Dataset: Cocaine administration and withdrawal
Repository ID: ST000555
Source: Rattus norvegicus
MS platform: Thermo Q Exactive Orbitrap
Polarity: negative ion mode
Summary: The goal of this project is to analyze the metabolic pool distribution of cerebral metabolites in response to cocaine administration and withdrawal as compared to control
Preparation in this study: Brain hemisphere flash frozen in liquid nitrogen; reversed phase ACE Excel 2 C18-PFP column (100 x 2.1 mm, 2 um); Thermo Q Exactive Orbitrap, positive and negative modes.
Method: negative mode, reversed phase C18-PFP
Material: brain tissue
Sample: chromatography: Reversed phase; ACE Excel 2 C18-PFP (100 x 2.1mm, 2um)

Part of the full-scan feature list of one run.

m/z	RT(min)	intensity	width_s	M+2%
288.1	1.73	2.8e4	2	-
400.2	1.73	2.6e4	2	11
410.2	1.73	2.3e4	2	-
383.1	1.73	2.5e4	2	12
362.2	1.73	1.2e4	2	27
469.3	1.73	8.7e3	2	-
287.3	1.73	6.6e3	2	-
208.0	1.74	2.1e4	3	-
547.2	1.74	6.7e3	2	-
692.2	1.75	1.2e4	3	-
365.1	1.75	8.1e3	2	-
557.2	1.75	6.9e3	4	-
560.0	1.76	1.4e4	2	28
352.1	1.76	1.1e4	3	-
694.0	1.76	8.6e3	2	-
620.2	1.76	6.1e3	2	-
313.1	1.77	1.9e4	2	-
257.1	1.77	1.4e4	2	-
436.2	1.77	7.3e3	2	-
200.1	1.77	2.0e4	2	-
976.9	1.77	1.0e4	3	-
493.0	1.77	9.3e3	1	-
684.2	1.77	6.5e3	2	-
467.2	1.77	5.7e3	2	-
900.0	1.78	3.6e4	2	-
130.1	1.78	2.5e4	2	-
207.1	1.78	2.4e4	2	-
609.3	1.78	2.4e4	3	-
390.1	1.78	1.3e4	3	25
662.1	1.78	1.2e4	3	-
593.3	1.78	1.1e4	2	-
458.2	1.78	1.1e4	2	-
190.1	1.78	6.4e3	2	-
916.1	1.78	5.3e3	3	-
607.2	1.79	3.9e4	4	-
922.2	1.79	1.0e4	2	-
366.2	1.79	7.3e3	2	-
705.1	1.79	6.8e3	2	-
281.2	1.80	3.5e4	2	-
657.0	1.80	8.5e3	3	28
